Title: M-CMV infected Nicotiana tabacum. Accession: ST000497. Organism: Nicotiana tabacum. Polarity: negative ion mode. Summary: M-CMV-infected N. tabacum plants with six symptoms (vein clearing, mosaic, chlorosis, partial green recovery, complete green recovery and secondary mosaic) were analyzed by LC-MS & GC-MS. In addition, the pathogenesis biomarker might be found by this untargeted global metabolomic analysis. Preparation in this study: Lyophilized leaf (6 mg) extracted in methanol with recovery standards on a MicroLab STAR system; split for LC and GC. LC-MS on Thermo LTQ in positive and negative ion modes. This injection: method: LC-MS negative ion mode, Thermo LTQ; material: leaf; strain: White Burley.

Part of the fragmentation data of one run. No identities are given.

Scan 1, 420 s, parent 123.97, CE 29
strong (>30%): 61.76 79.17 79.87 123.82
medium (5-30%): 103.74 104.87
weak (<5%): 59.73 91.82 96.95 105.85

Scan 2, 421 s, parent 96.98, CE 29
strong (>30%): 96.63
weak (<5%): 52.73

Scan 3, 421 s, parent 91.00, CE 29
strong (>30%): 90.73
weak (<5%): 61.08

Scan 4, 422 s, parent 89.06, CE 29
strong (>30%): 88.71
weak (<5%): 58.91 70.78

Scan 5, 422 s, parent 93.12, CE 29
strong (>30%): 92.75
weak (<5%): 72.92

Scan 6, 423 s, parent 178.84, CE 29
strong (>30%): 134.80 160.96
medium (5-30%): 88.74 118.89 134.14 142.83 148.80 160.33
weak (<5%): 86.69 112.79 116.85 140.87 149.96 151.02 152.80 178.98

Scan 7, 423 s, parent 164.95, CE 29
strong (>30%): 73.84 101.81 120.79 136.03 136.85 147.05 148.80
medium (5-30%): 74.86 75.88 84.92 86.83 91.87 92.86 100.75 102.91 105.91 117.75 118.88 119.99 131.95 132.89 133.95 134.98 137.91 149.85 164.97
weak (<5%): 60.76 103.95

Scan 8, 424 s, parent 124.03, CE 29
strong (>30%): 61.72 79.58 123.85
medium (5-30%): 104.90
weak (<5%): 59.74 91.84 103.85

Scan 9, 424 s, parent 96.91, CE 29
strong (>30%): 96.70
weak (<5%): 52.59

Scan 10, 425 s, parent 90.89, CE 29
strong (>30%): 90.75
weak (<5%): 60.92

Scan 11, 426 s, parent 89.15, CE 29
strong (>30%): 88.76
weak (<5%): 74.94

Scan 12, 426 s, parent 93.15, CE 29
strong (>30%): 92.77
weak (<5%): 91.78
